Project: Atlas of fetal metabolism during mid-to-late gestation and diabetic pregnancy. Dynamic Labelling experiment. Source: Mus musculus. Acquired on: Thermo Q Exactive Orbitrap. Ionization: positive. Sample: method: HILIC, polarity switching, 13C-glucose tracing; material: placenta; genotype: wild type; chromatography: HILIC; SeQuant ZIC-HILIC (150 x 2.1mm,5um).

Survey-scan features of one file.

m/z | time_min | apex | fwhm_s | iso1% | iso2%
210.1572 | 19.01 | 5.4e3 | 48 | - | -
169.1334 | 19.01 | 3.9e3 | 312 | - | -
440.8739 | 19.01 | 2.9e3 | 20 | - | -
135.0763 | 19.01 | 2.8e3 | 34 | - | -
95.0607 | 19.07 | 6.9e4 | 24 | - | -
189.1728 | 19.07 | 9.2e3 | 68 | - | -
173.1558 | 19.07 | 8.0e3 | 65 | - | -
382.8756 | 19.07 | 5.6e3 | 278 | - | -
128.0818 | 19.07 | 4.7e3 | 338 | - | -
177.1272 | 19.07 | 4.4e3 | 326 | - | -
137.0707 | 19.07 | 4.0e3 | 99 | - | -
136.0214 | 19.13 | 5.1e4 | 68 | - | -
153.0657 | 19.13 | 3.8e3 | 58 | - | -
594.8061 | 19.13 | 3.1e3 | 62 | - | -
313.9328 | 19.13 | 3.1e3 | 38 | - | -
360.8632 | 19.18 | 1.5e4 | 384 | - | -
188.1684 | 19.18 | 6.0e3 | 48 | - | -
110.0715 | 19.18 | 3.4e3 | 147 | - | -
222.9456 | 19.18 | 3.1e3 | 44 | - | -
279.1006 | 19.18 | 2.8e3 | 27 | - | -
434.8690 | 19.18 | 2.7e3 | 24 | - | -
234.0889 | 19.24 | 4.7e3 | 195 | - | -
143.0701 | 19.24 | 3.4e3 | 24 | - | -
379.8991 | 19.24 | 3.4e3 | 37 | - | -
274.9311 | 19.24 | 3.4e3 | 40 | - | -
165.1271 | 19.24 | 3.2e3 | 20 | - | -
131.0814 | 19.24 | 3.1e3 | 27 | - | -
187.0964 | 19.24 | 2.9e3 | 54 | - | -
317.9417 | 19.24 | 2.4e3 | 30 | - | -
199.0001 | 19.29 | 3.4e3 | 51 | - | -
240.1701 | 19.29 | 3.3e3 | 68 | - | -
152.0704 | 19.29 | 3.2e3 | 44 | - | -
313.9825 | 19.35 | 3.9e3 | 109 | - | -
105.0742 | 19.41 | 4.5e3 | 395 | - | -
197.1169 | 19.41 | 3.2e3 | 41 | - | -
468.8531 | 19.41 | 2.8e3 | 17 | - | -
308.2170 | 19.46 | 5.9e3 | 84 | - | -
143.0813 | 19.46 | 4.7e3 | 435 | - | -
786.7806 | 19.46 | 3.3e3 | 24 | - | -
691.7915 | 19.46 | 3.0e3 | 51 | - | -
